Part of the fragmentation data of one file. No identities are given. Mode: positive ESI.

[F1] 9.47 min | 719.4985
86.096=0.017|124.999=0.030
184.074=0.306|719.501=1.000

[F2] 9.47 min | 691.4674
691.469=1.000

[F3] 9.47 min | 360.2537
360.253=1.000

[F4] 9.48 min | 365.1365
54.009=1.000|68.012=0.157
130.159=0.133|210.074=0.062
269.209=0.110|277.216=0.162
295.226=0.087|299.183=0.052
313.235=0.085|317.209=0.084
331.284=0.071|365.136=0.205

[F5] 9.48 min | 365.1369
347.258=1.000|365.137=0.382

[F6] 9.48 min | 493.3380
313.274=1.000

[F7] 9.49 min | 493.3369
54.010=1.000|68.012=0.148
130.159=0.116|277.217=0.750
278.220=0.139|295.227=0.289
313.236=0.140|317.209=0.363
331.285=0.436|356.161=0.150
365.136=0.122|365.269=0.304
454.293=0.165|493.338=0.693

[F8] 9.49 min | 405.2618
387.252=1.000|405.263=0.409

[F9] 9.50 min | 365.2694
365.270=1.000

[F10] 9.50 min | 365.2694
123.081=0.030|165.092=0.053
305.252=0.029|319.268=0.033
347.263=0.395|365.275=1.000

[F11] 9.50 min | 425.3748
425.379=1.000

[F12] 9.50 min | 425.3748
217.195=0.160|322.313=0.260
407.370=0.169|425.379=1.000
